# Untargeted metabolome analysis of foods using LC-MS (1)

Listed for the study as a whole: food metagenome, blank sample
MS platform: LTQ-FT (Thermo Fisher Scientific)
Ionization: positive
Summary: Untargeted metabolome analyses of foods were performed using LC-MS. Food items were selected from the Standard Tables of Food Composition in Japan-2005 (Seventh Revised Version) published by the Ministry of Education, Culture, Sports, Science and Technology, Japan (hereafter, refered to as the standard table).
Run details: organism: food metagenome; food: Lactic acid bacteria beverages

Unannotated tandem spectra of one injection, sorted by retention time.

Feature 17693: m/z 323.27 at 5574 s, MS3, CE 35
307.8263/88; 305.3686/999; 295.2797/274; 287.3295/85; 281.1295/63
265.2688/207; 247.2281/178; 245.4793/111; 215.3325/134; 209.2569/71
205.2135/132; 197.1266/48; 183.1632/278; 170.8761/98; 169.0428/349
157.1341/57; 155.1178/149; 151.0416/95; 133.0158/61; 126.5543/97
124.9763/85; 121.0292/135

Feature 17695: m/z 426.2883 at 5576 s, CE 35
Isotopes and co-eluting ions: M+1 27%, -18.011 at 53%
409.1725/393; 408.2133/999; 407.2660/146; 406.0041/105; 397.2831/94
394.0336/80; 390.6766/270; 381.4454/125; 380.2327/288; 376.9024/183
367.4048/96; 366.4513/106; 358.9735/196; 354.3245/270; 336.4004/312
319.3765/96; 315.3885/141; 281.2222/164; 266.9970/144; 214.1230/92
203.0197/116; 193.1122/95

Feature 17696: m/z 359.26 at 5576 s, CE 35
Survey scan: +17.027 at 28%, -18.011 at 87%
342.0229/22; 341.2502/999; 323.3109/32; 265.2684/147; 251.1718/264
247.1872/59; 121.0896/23

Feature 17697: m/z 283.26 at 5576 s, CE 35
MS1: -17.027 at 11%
267.3069/31; 265.2451/999; 247.1997/202; 239.1380/78; 238.1568/34
237.1506/63; 225.0292/107; 205.2325/39; 198.9182/23; 191.2192/36
181.1966/30; 171.1169/34; 169.0980/37; 165.1671/22; 155.0869/23
151.0437/75; 149.1325/54; 143.0749/32; 134.9896/91; 125.1180/36
122.9911/74; 114.9123/45

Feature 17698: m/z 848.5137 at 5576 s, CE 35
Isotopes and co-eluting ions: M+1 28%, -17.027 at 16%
831.3624/999; 813.5079/134; 811.5513/25; 795.6249/48; 787.6274/81
744.3053/67; 727.4257/139; 725.2858/80; 683.3231/57; 668.3584/57
643.3950/46; 639.3923/42; 610.8896/56; 567.3788/65; 549.4216/42
508.4775/40; 463.0266/28; 445.3019/74; 401.4123/28; 329.3000/119
309.3585/175; 264.8126/50

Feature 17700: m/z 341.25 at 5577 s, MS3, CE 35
323.3771/999; 313.1644/140; 310.5774/120; 299.2326/79; 257.2894/127
251.2146/860; 247.1840/457; 241.3755/202; 235.4481/219; 233.2411/936
229.1971/93; 200.9217/90; 173.0668/305; 153.1179/91; 149.1665/137
144.8825/137; 142.9756/87; 134.9991/163; 131.0616/118; 122.9654/87
121.0187/118; 107.0330/177

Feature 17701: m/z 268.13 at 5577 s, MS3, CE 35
252.0602/58; 212.6473/20; 212.0333/999

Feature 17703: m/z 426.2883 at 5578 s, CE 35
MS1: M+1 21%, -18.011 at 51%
409.4373/246; 408.1789/999; 395.3320/245; 390.8334/119; 382.1216/268
381.4061/135; 380.2111/85; 377.4466/200; 370.0278/154; 363.0915/88
356.9379/196; 339.2111/293; 336.3434/227; 332.0004/297; 302.3178/108
281.2296/172; 268.1355/188; 247.2487/75; 244.2171/142; 234.9482/289
223.1218/100; 199.8692/122

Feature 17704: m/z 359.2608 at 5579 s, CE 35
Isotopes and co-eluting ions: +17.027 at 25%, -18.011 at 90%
341.9539/22; 341.2263/999; 323.2975/50; 315.0914/25; 265.3019/108
251.2697/304; 247.1809/81

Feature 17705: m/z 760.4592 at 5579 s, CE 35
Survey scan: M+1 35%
743.3294/999; 734.2260/30; 724.1679/73; 711.6390/111; 699.5633/182
656.1722/106; 647.4797/65; 639.3571/527; 573.6780/104; 567.2742/69
447.2290/66; 417.4904/90; 401.2716/157; 397.2094/80; 329.3012/27
311.2848/55; 255.2192/115

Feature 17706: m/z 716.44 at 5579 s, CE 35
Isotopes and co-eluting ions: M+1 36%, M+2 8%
699.2592/999; 697.9033/24; 642.2648/20; 611.2854/32; 595.1965/98
593.1185/35; 401.4200/35; 373.2736/36; 315.1407/21

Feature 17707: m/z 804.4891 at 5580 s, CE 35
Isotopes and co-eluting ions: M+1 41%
787.3939/999; 786.7221/97; 772.3757/68; 768.2188/69; 758.0102/51
743.2880/53; 737.7534/29; 699.1334/85; 683.3992/105; 637.4300/107
611.4547/42; 595.2230/73; 593.2490/78; 529.1703/34; 507.1742/57
489.4742/21; 485.2798/40; 417.1440/20; 414.9397/20; 401.3939/25
352.9954/31; 265.1453/44

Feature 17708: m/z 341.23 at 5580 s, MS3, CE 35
323.3399/692; 313.4490/243; 299.6090/119; 254.9123/93; 251.2887/298
247.2450/437; 243.1388/139; 239.3066/103; 233.3623/341; 215.1033/310
205.1798/126; 201.0639/119; 187.3289/112; 173.1064/999; 159.0534/93
157.0797/181; 150.8414/97; 149.0628/106; 135.2159/124; 120.8577/336
109.1351/175; 106.8752/297

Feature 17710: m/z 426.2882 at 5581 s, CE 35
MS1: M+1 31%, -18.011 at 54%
414.1307/117; 409.4023/118; 408.3676/999; 402.9076/79; 391.3524/218
390.4824/63; 384.7177/154; 378.4370/84; 370.3272/99; 365.1236/69
364.1901/60; 348.1646/123; 339.1122/585; 335.0318/82; 327.4052/66
314.0545/81; 263.1150/263; 253.9071/66; 225.1390/115; 181.1024/93
159.1995/60; 146.8190/89

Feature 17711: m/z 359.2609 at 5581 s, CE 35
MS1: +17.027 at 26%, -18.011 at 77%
341.3494/999; 323.2784/27; 315.3273/73; 251.2073/323; 247.2637/66
233.2271/33

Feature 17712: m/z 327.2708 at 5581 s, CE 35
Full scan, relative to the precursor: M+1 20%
311.1292/71; 310.1980/999; 297.0401/341; 292.3535/61; 279.1441/112
250.2279/85; 228.2059/94; 143.1310/26

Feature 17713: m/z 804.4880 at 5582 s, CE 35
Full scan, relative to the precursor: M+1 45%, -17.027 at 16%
787.8461/29; 787.2398/999; 743.4399/90; 724.7308/56; 716.3259/35
714.0479/52; 702.7679/45; 683.2292/231; 611.5019/56; 595.9413/60
557.4646/49; 555.5752/38; 508.4466/40; 504.4460/65; 418.9670/36
416.7404/126; 397.1414/85; 373.3854/212; 295.3553/47

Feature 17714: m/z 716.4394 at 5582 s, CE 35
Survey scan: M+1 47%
699.2545/999; 697.7629/29; 677.6441/40; 655.8917/26; 648.3160/33
645.8354/35; 629.7115/41; 595.3520/148; 575.8395/57; 554.0972/39
552.4451/20; 505.1218/66; 442.1135/24; 430.8750/20

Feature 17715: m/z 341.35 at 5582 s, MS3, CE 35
323.3423/350; 297.5363/62; 283.4423/55; 282.2901/137; 267.3328/131
259.2515/75; 251.2496/999; 250.3097/53; 247.3647/282; 243.3959/83
239.0336/122; 233.2507/553; 186.9684/56; 173.0650/75; 163.4901/57
161.1154/102; 158.9464/262; 148.9758/59; 135.1970/304; 120.9767/99
109.1011/89; 106.9147/87

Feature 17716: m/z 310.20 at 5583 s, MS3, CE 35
292.2478/998; 286.0789/82; 282.2153/999; 268.0206/402; 258.6024/82
257.3365/117; 254.2767/120; 249.9944/204; 242.3726/103; 236.4669/62
233.1701/143; 200.1605/156; 185.0564/96; 172.9924/72; 170.1318/110
169.2294/90; 158.0165/85; 156.0234/234; 155.1850/58; 141.1093/104
128.9158/168; 124.9202/69

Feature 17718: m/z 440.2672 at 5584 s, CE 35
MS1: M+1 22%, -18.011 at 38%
422.3372/999; 421.4366/517; 412.4023/69; 411.7198/88; 409.1245/224
405.2599/94; 404.3018/300; 398.1348/75; 394.3716/154; 391.2743/88
365.9622/65; 354.9497/87; 353.3606/258; 281.2172/66; 277.2489/69
238.8065/64; 230.8520/125; 220.9848/59; 214.7826/78; 193.0815/79
183.0062/66; 167.0383/77

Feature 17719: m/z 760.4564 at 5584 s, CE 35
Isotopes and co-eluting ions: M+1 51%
743.3141/999; 725.2973/41; 711.5480/43; 688.3976/44; 655.1569/43
639.4753/139; 593.2730/24; 557.7712/20; 549.1100/52; 523.2756/31
516.1410/30; 507.1517/60; 505.3735/32; 463.2800/42; 460.2648/23
448.7460/32; 445.1343/23; 373.3326/37; 353.1969/31; 309.1641/29

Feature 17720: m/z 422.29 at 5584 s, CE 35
404.2680/606; 391.1692/140; 380.9082/132; 373.0591/491; 365.2332/122
355.2014/583; 353.4147/184; 351.3143/125; 337.1213/841; 335.1093/102
326.8363/231; 308.1983/106; 307.2952/241; 283.1790/145; 281.2657/192
265.3144/999; 251.0612/165; 245.3027/196; 228.9626/143; 179.0852/146
144.8398/106; 130.9876/185

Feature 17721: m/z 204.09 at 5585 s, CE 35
186.0973/424; 174.0557/47; 167.9290/715; 162.0971/46; 155.9944/188
149.9977/54; 144.9726/38; 143.9718/999; 137.9943/180; 127.0538/56
125.9204/412; 113.9919/390; 95.9502/111

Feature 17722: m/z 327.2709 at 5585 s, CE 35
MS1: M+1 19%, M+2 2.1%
311.1187/80; 310.1939/999; 297.2160/182; 292.1244/90; 279.2220/243
271.2505/34; 250.1642/69; 249.1347/36; 213.0468/66; 201.9591/27
170.1539/22; 154.9543/22; 144.1487/48; 130.1182/26; 95.9641/23

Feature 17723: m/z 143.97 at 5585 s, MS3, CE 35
125.9265/999

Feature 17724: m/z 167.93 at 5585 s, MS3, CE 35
150.0652/420; 137.8711/281; 126.8517/68; 126.0119/999; 121.8633/144
109.8692/361; 108.9449/41; 108.1229/74; 97.9189/250

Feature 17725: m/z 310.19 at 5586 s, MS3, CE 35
292.4192/971; 282.4036/334; 253.5432/162; 251.0424/376; 247.3434/492
242.1843/616; 213.9011/390; 197.2611/965; 155.1527/999; 129.9011/466

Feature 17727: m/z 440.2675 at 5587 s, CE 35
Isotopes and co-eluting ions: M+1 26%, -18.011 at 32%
423.0056/74; 422.2617/999; 409.0508/127; 405.2402/88; 397.3657/62
393.9203/61; 393.1715/65; 387.1798/105; 382.1663/40; 377.4581/48
373.1978/43; 371.2348/56; 357.6895/64; 353.2699/91; 347.1110/40
298.0085/40; 295.2680/90; 283.8701/189; 281.2311/105; 276.9823/91
252.9006/50; 157.1906/122

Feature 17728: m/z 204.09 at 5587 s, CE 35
187.1195/20; 186.0766/460; 174.0965/32; 167.8830/673; 161.9463/56
155.9904/211; 149.9220/92; 144.9902/87; 144.0152/999; 138.0277/194
126.8601/45; 125.9598/513; 114.0254/539; 95.9299/117; 83.9145/32

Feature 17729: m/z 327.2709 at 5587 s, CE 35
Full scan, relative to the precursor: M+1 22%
311.1499/81; 310.2474/999; 297.1174/204; 293.3061/21; 292.2935/68
291.6909/30; 284.2586/29; 279.2010/154; 227.8637/47; 214.2216/22
172.0873/24; 148.1383/21; 122.9239/20

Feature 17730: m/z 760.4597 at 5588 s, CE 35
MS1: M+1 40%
743.3361/999; 729.1656/24; 724.6689/38; 665.7273/42; 664.0463/30
639.2543/79; 637.0245/22; 572.8903/22; 523.2950/22; 463.3406/28
442.9369/35; 403.1865/29; 397.3923/32; 373.1940/26; 309.3096/24
253.8336/36; 239.0190/24; 227.0052/24; 224.8735/26

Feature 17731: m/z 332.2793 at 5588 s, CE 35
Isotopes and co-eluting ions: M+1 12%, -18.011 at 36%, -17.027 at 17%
315.2582/203; 314.2720/999; 312.2650/34; 301.1529/386; 297.1627/40
291.0819/77; 288.1826/121; 287.1912/65; 283.1266/43; 279.2585/674
271.9818/63; 261.2979/69; 260.1875/22; 254.2559/75; 253.2463/175
243.2500/122; 211.2570/198; 182.9484/32; 149.1644/43; 144.9573/57
125.1648/56

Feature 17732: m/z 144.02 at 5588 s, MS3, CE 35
126.0284/999; 84.0259/20

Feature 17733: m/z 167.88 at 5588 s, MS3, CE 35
150.1370/449; 137.6113/141; 126.6870/50; 126.0057/999; 109.9763/449
108.7415/60; 98.0458/52

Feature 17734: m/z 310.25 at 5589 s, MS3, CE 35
299.8124/63; 292.2310/999; 282.1709/644; 281.0310/112; 268.2815/447
242.3003/88; 227.9818/100; 187.9617/73; 185.0022/62; 184.0824/182
172.0742/70; 170.0943/78; 168.6637/58; 155.9173/60; 155.1358/298
144.1734/62; 143.0810/192; 141.0187/113; 129.8407/124; 128.9454/121
127.9902/72; 114.9868/75

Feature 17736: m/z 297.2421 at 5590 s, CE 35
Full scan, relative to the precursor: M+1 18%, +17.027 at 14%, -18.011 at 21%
279.1291/999; 261.1387/42; 253.2853/22; 243.0948/35; 239.1707/99
221.2354/44; 197.1039/25; 139.0095/28

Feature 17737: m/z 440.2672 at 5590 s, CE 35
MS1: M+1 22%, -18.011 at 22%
422.2352/999; 409.2940/126; 405.2138/328; 404.2599/128; 395.4411/121
390.7230/115; 387.2742/145; 386.4323/65; 373.8282/65; 354.8186/86
353.2477/189; 338.3744/85; 298.2114/77; 292.1701/73; 277.2441/173
269.2283/96; 256.1774/65; 242.9727/59; 207.2563/67; 194.9271/101
157.1517/77; 143.1046/132

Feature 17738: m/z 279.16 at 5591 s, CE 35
261.2933/450; 243.2791/159; 235.2617/36; 223.0298/35; 221.2738/391
206.9173/28; 204.8571/999; 204.2184/104; 203.2235/54; 189.0979/27
173.0946/28; 168.8555/27; 167.0334/78; 152.8967/25; 149.0218/267
135.0514/24; 122.9687/36; 94.9325/43

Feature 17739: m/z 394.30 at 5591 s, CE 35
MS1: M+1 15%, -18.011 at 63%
377.0994/634; 376.0175/675; 363.3560/210; 359.0243/999; 354.1043/216
353.1377/147; 345.3049/738; 341.0744/200; 327.9891/358; 322.7374/150
318.9601/392; 308.0378/200; 272.1817/121; 252.1645/142; 208.7782/254
183.0315/91; 181.9878/171; 172.8088/130; 153.0875/161

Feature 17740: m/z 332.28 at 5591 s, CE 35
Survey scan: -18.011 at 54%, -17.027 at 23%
315.1470/224; 314.3582/603; 283.1896/165; 279.1163/999; 272.2348/33
238.1397/116; 221.1763/89; 179.9172/23; 177.0146/72; 155.1516/70
127.0434/89

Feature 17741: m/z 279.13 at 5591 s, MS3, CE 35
261.2993/999; 243.0893/284; 237.2709/292; 233.1401/131; 221.2011/910
203.2430/477; 201.3166/193; 196.9406/108; 193.1228/76; 186.9548/95
183.0559/380; 175.2290/84; 168.9923/386; 154.7418/72; 148.9574/192
147.1221/76; 135.1171/70; 133.0245/103; 123.1118/82; 109.1124/140
96.7943/106; 95.0916/100

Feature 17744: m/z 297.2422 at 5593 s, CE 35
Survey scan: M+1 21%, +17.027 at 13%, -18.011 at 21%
279.2164/999; 261.0985/50; 243.1339/24; 239.1326/64; 237.2459/27
224.9858/24; 197.1187/43; 153.1239/22; 138.9586/58

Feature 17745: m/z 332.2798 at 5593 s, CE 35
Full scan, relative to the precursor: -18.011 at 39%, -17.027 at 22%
315.1115/633; 314.2362/473; 313.3018/121; 283.1282/132; 279.0527/999
272.3369/227; 265.2130/111; 247.2334/187; 227.0662/120; 221.2656/430
208.8021/137; 206.0627/89; 203.2090/168; 121.1332/115

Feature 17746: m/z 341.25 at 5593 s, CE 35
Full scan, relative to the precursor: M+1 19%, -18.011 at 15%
325.3027/999; 307.3170/37; 305.2336/31; 301.1907/33; 297.0244/42
273.0957/34; 249.1193/69; 175.2211/28

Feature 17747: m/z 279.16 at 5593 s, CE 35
261.2529/504; 243.0512/73; 222.9471/78; 221.1530/260; 204.7591/999
203.1097/36; 201.0330/44; 167.0756/23; 155.1262/86; 149.0135/214
136.9963/34; 94.9354/63

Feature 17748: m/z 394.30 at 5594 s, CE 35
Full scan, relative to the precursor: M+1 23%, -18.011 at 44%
385.3943/578; 377.3926/186; 376.2411/806; 370.7931/197; 367.3221/205
362.9926/999; 359.3047/73; 353.2016/505; 350.0547/88; 348.1636/137
344.9459/220; 309.1406/208; 305.2142/80; 280.0950/77; 273.0467/116
213.1962/109; 196.0805/109; 183.1271/225; 167.1273/87; 163.1667/135
134.0029/142; 121.0821/118

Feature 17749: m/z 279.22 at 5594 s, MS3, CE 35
261.3161/560; 259.0442/74; 243.2321/330; 238.2881/195; 237.2386/374
235.4309/112; 221.1954/999; 215.2079/100; 191.1040/66; 187.3167/67
182.9888/312; 169.0941/155; 163.2712/186; 161.2991/169; 159.0653/138
154.7632/130; 137.0572/103; 134.9211/71; 121.1274/68; 108.8646/111
95.1394/177; 82.8745/91

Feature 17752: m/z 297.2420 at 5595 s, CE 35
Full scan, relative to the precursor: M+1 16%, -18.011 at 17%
279.1349/999; 261.1422/45; 253.0747/25; 243.1366/32; 239.1728/69
197.0436/33; 138.9792/46

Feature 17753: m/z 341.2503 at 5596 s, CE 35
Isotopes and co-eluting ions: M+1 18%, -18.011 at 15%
323.3202/999; 305.1804/55; 299.3407/38; 295.2997/35; 285.2216/25
263.3188/21; 247.2856/79; 245.2876/24; 211.0681/33; 187.1030/23
173.0579/54; 169.0836/38; 149.0328/21; 143.0781/44; 135.1097/23

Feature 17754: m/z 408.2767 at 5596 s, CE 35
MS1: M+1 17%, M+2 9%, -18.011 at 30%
391.1165/633; 390.2133/844; 377.3571/206; 373.1559/299; 371.9414/105
366.9173/124; 359.1083/180; 355.2213/999; 346.1455/103; 343.3502/104
341.2115/599; 331.0433/248; 315.2864/267; 297.1833/111; 281.3025/336
255.2014/174; 244.1564/121; 228.0685/112; 225.0797/119; 165.1167/174
151.1917/227; 121.0820/142

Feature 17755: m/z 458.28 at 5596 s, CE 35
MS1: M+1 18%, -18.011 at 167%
441.3913/561; 440.4631/999; 439.4995/839; 428.2706/100; 426.5141/74
423.3618/166; 422.7398/144; 422.0536/226; 394.9461/98; 370.4346/91
369.3631/92; 315.1122/186; 309.2085/123; 284.2654/112; 249.3070/163
230.1609/133; 209.1019/89; 205.1655/88; 201.2458/166; 188.0523/130
187.0650/75; 179.0928/74

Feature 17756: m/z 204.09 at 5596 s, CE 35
195.0117/22; 186.0144/248; 173.9476/24; 167.9064/720; 161.9786/41
156.0200/132; 150.0529/29; 144.9751/53; 144.0219/999; 138.0309/167
125.9167/505; 114.0095/389; 109.9950/22; 95.9519/79

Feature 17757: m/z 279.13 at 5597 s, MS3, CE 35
261.2014/999; 243.0328/101; 237.2757/308; 235.0841/78; 221.2186/554
219.4250/70; 203.2358/274; 187.2245/85; 182.9780/248; 180.7495/62
168.9752/340; 164.9440/175; 160.9215/63; 155.1344/123; 138.9027/70
137.0723/155; 135.0019/99; 120.9639/131; 109.0506/166; 96.9295/170
95.0304/131; 81.0070/103

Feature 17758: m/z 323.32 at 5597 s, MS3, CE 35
305.4119/999; 295.1898/161; 277.2267/78; 247.3847/57; 244.9418/100
235.2009/70; 212.9818/87; 197.1447/110; 195.2890/49; 183.1997/231
181.2627/82; 179.2078/41; 168.9923/583; 165.0506/69; 157.1268/69
154.9911/167; 153.1010/39; 141.0397/100; 136.8768/71; 133.0664/48
127.1005/43; 119.0302/47

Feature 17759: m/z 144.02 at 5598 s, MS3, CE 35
125.9447/999; 83.9410/32

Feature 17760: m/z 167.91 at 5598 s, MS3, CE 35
149.9529/703; 137.9007/158; 127.0728/226; 126.0252/999; 123.8549/62
109.9963/288; 108.0370/75; 97.8998/79; 83.9708/36

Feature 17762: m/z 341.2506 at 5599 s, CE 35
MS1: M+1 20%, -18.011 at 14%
323.2832/999; 295.2923/31; 277.3298/48; 272.9732/37; 247.2293/64
241.2140/48; 187.1396/51; 183.0917/20; 173.0498/141; 169.0449/44
159.1010/58; 155.0865/32; 142.9200/92; 121.0639/42

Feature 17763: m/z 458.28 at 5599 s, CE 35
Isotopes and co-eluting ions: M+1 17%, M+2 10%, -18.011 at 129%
441.3266/835; 440.3005/999; 439.5188/753; 427.3471/344; 426.6607/422
415.3698/89; 412.1876/212; 409.3168/146; 408.3980/195; 406.7289/159
404.0165/130; 389.8640/119; 350.9831/186; 317.2230/116; 295.3153/89
292.3661/92; 262.8361/110; 251.0089/116; 196.9064/108; 144.9797/125
140.0054/92; 136.9080/132

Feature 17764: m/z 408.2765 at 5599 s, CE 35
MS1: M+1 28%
391.2576/999; 390.3488/962; 376.3564/114; 373.0767/204; 367.2120/326
362.7568/166; 359.2307/763; 354.9129/199; 347.2338/82; 317.8912/439
309.3355/146; 285.1224/269; 273.1364/348; 264.7334/370; 259.1501/499
243.0836/300; 241.2007/197; 182.8673/102; 173.0820/114; 147.1555/90
142.8930/282; 132.9028/186

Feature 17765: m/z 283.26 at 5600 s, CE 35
265.2778/999; 247.2344/496; 239.2091/64; 237.0869/35; 227.0569/99
225.0911/200; 223.1348/32; 205.2560/70; 199.0991/43; 177.0344/27
163.1077/25; 151.0452/40; 149.1525/102; 139.0367/28; 137.0574/29
135.0058/93; 123.1350/44; 121.0107/53; 114.9453/49; 100.9379/85
92.9299/34; 82.9913/27

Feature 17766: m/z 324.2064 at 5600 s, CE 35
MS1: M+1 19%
268.1338/999; 212.0583/34

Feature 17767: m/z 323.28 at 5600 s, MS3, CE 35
321.1662/70; 305.3504/999; 303.3312/183; 295.2881/166; 287.4844/146
281.4611/100; 279.3420/102; 277.5168/73; 267.2426/133; 257.2827/84
247.3368/213; 245.3644/247; 241.3004/101; 217.2663/187; 197.0810/174
182.9693/474; 168.9850/540; 155.0182/73; 149.0671/107; 135.1594/141
130.7851/78; 119.2072/83
